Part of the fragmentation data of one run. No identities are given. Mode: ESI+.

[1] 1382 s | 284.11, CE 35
strong (>30%): 257.08 239.09
medium (5-30%): 258.11 240.09 185.12
weak (<5%): 233.55

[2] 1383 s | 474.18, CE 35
strong (>30%): 327.21
medium (5-30%): 456.08 345.10 328.19
weak (<5%): 457.08 346.08

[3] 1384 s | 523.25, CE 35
strong (>30%): 505.93 505.06 504.13 477.38 476.45 450.16 440.47 425.02 424.20 423.57 422.77 402.34 393.07 392.15 391.20 361.32 325.03 279.12

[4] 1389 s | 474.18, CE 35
strong (>30%): 327.19
medium (5-30%): 456.09 345.04 328.17
weak (<5%): 346.13

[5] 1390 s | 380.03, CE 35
strong (>30%): 311.93 310.97
medium (5-30%): 312.96 309.92

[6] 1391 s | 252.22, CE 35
strong (>30%): 207.02
medium (5-30%): 235.10 208.04 175.19 166.19
weak (<5%): 233.17 231.60 211.04

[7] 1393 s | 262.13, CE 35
strong (>30%): 244.22 144.13 126.01
medium (5-30%): 243.29 226.05 214.02 184.09 166.16 162.09 145.16 142.20 127.04 124.12 118.16 100.06 99.05 98.05 97.06

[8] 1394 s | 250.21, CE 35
strong (>30%): 173.04 114.97
medium (5-30%): 231.03 175.02 174.08 117.17
weak (<5%): 116.21 100.99

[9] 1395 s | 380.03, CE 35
strong (>30%): 311.94 310.96
medium (5-30%): 312.92 309.95

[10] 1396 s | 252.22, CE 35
strong (>30%): 207.06
medium (5-30%): 208.06
weak (<5%): 210.93 195.21 175.16 174.32

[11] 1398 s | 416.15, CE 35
strong (>30%): 389.18
medium (5-30%): 390.26 344.12 317.13
weak (<5%): 284.25

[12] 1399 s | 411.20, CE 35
strong (>30%): 394.01 294.90
medium (5-30%): 232.13
weak (<5%): 395.15

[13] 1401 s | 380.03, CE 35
strong (>30%): 311.94 310.96
medium (5-30%): 312.95 309.89

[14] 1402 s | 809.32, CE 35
strong (>30%): 736.48 680.01 416.21
medium (5-30%): 793.09 788.53 787.85 727.68 722.66 665.90
weak (<5%): 666.51 389.32

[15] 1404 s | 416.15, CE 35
strong (>30%): 389.15
medium (5-30%): 390.15 344.19 317.17

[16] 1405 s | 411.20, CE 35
strong (>30%): 394.07 294.96
medium (5-30%): 395.09
weak (<5%): 232.16

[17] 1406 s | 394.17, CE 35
strong (>30%): 232.11
medium (5-30%): 233.10

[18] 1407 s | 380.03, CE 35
strong (>30%): 311.97 310.99
medium (5-30%): 312.96 310.00

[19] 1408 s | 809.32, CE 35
strong (>30%): 736.51 680.04 416.20
medium (5-30%): 793.25 787.91 722.47 666.03
weak (<5%): 788.52 727.82 610.72

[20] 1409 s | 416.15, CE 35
strong (>30%): 389.22
medium (5-30%): 390.20 344.22 317.10
weak (<5%): 284.10

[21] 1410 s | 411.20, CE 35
strong (>30%): 394.03 294.93
medium (5-30%): 395.20
weak (<5%): 232.16 203.07

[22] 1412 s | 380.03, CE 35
strong (>30%): 311.97 310.99
medium (5-30%): 312.97 309.99

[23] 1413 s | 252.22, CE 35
strong (>30%): 207.08
medium (5-30%): 208.15 175.16
weak (<5%): 234.98 195.15

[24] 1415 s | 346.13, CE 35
strong (>30%): 328.09 207.06
medium (5-30%): 329.11 300.06 224.96 208.07
weak (<5%): 310.16 189.15

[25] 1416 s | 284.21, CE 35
strong (>30%): 239.07
medium (5-30%): 240.20
weak (<5%): 257.08

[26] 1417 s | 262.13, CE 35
strong (>30%): 244.17 162.08 144.15 126.02
medium (5-30%): 243.15 226.12 214.16 166.25 145.12 142.32 127.03 124.10 118.10 100.18 99.13 98.01 97.03 85.04

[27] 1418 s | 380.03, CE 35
strong (>30%): 311.93 310.95
medium (5-30%): 312.97 309.91

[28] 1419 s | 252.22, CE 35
strong (>30%): 207.08
medium (5-30%): 208.07 175.04
weak (<5%): 210.97

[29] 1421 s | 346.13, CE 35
strong (>30%): 328.12 207.01
medium (5-30%): 329.08 299.99 224.91 208.03
weak (<5%): 189.07 122.10

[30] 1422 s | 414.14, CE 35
strong (>30%): 396.09 166.08
medium (5-30%): 397.15 378.13 368.01 208.12 167.08 120.12

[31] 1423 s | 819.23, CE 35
strong (>30%): 656.97 495.08 440.01 333.12
medium (5-30%): 536.05 442.01 441.09 348.04 345.98 318.17
weak (<5%): 534.05 457.63 443.96 443.01 437.94

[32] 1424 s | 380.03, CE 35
strong (>30%): 311.93 310.97
medium (5-30%): 313.01 310.01

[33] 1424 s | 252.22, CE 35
strong (>30%): 207.04
medium (5-30%): 208.01 175.11
weak (<5%): 231.63 210.98 195.16

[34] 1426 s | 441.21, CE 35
strong (>30%): 324.90
medium (5-30%): 424.02 423.28
weak (<5%): 262.15

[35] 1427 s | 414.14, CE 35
strong (>30%): 396.10 166.10
medium (5-30%): 397.12 389.17 378.13 208.16 167.10 120.17
weak (<5%): 346.02

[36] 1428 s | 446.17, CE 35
strong (>30%): 419.16 347.12
medium (5-30%): 420.18 374.12 348.08 203.14
weak (<5%): 316.11

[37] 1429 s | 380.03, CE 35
strong (>30%): 311.95 310.98
medium (5-30%): 312.90 309.93

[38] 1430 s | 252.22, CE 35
strong (>30%): 207.09
medium (5-30%): 231.60 208.19 175.06
weak (<5%): 211.08

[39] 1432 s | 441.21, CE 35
strong (>30%): 324.88
medium (5-30%): 423.79
weak (<5%): 399.90 395.92 354.85 262.13 163.00

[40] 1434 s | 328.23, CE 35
strong (>30%): 283.13
medium (5-30%): 284.13

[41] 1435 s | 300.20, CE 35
strong (>30%): 283.18
medium (5-30%): 284.27

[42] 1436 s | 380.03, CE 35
strong (>30%): 312.00 311.08
medium (5-30%): 312.96 309.97

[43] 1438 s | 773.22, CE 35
strong (>30%): 610.95 449.03 287.10

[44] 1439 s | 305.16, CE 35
strong (>30%): 305.22
medium (5-30%): 295.69 289.02 286.94 286.22 283.57 261.13 260.28 244.03 218.26 216.78 215.00 196.18
weak (<5%): 278.32 273.35 271.80 245.07 144.95

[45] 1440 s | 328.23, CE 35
strong (>30%): 283.19
medium (5-30%): 284.20

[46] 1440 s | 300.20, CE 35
strong (>30%): 283.15
medium (5-30%): 284.19

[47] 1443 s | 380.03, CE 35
strong (>30%): 311.98 310.97
medium (5-30%): 313.12 309.98

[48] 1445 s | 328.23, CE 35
strong (>30%): 283.17
medium (5-30%): 284.15

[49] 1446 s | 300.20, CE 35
strong (>30%): 283.10
medium (5-30%): 284.12

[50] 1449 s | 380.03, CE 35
strong (>30%): 311.97 311.01
medium (5-30%): 312.98 310.03

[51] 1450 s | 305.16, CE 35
strong (>30%): 305.12 288.98 284.20 261.20 259.06 216.73
medium (5-30%): 294.61 288.37 287.05 278.88 276.34 263.87 209.95 204.34 187.31 183.05 172.20 145.23

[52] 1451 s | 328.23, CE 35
strong (>30%): 283.12
medium (5-30%): 284.21

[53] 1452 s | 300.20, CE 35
strong (>30%): 283.18
medium (5-30%): 284.21

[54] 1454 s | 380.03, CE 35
strong (>30%): 311.91 310.91
medium (5-30%): 312.93 309.95

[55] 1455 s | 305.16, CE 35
strong (>30%): 305.25 289.02 287.16 285.99 258.09
medium (5-30%): 270.23 269.49 265.51 262.87 262.13 261.30 259.93 259.18 251.94 218.07 213.64 153.01 145.11

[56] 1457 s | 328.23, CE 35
strong (>30%): 283.14
medium (5-30%): 284.08

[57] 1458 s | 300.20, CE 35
strong (>30%): 283.11
medium (5-30%): 284.12

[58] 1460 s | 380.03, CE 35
strong (>30%): 311.93 310.96
medium (5-30%): 312.88 309.97

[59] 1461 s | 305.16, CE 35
strong (>30%): 305.18 289.00 288.28 287.21 286.19 261.15 259.87
medium (5-30%): 294.70 284.79 281.31 279.45 257.98 243.08 228.05 216.53 204.11 144.89 100.11

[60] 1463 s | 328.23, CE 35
strong (>30%): 283.22
medium (5-30%): 284.14

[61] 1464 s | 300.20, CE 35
strong (>30%): 283.18
medium (5-30%): 284.14

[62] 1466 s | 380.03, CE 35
strong (>30%): 311.92 310.95
medium (5-30%): 312.99 309.97

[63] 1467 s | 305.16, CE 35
strong (>30%): 305.30 289.07
medium (5-30%): 294.17 292.45 288.36 287.11 282.22 276.01 273.12 263.02 261.10 260.08 259.42 257.99 231.47 210.21 200.09 145.26

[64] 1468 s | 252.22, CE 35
strong (>30%): 207.04
medium (5-30%): 208.16 175.00
weak (<5%): 195.06 173.02

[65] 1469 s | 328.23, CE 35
strong (>30%): 283.13
medium (5-30%): 284.09

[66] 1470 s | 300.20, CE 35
strong (>30%): 283.18
medium (5-30%): 284.19

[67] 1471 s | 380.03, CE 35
strong (>30%): 311.97 310.95
medium (5-30%): 312.98 309.97

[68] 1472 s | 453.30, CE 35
strong (>30%): 205.13 188.01
medium (5-30%): 146.05
weak (<5%): 249.15 206.12

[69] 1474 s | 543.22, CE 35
strong (>30%): 205.07 188.09

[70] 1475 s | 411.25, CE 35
strong (>30%): 206.10 205.12
medium (5-30%): 189.08 188.05
weak (<5%): 207.07

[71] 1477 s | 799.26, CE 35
strong (>30%): 594.93
medium (5-30%): 433.14

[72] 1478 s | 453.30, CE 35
strong (>30%): 205.11 188.08
medium (5-30%): 146.15
weak (<5%): 249.15 206.03

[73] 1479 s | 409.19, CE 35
strong (>30%): 205.11
medium (5-30%): 188.10

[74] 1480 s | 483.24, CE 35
strong (>30%): 441.94 205.14 188.11
medium (5-30%): 443.01 441.03 146.05
weak (<5%): 459.60

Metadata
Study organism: Lotus japonicus
Instrument: LTQ-FT (Thermo Fisher Scientific)
This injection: tissue: flower; organism: Lotus japonicus; ecotype: MG-20
Title: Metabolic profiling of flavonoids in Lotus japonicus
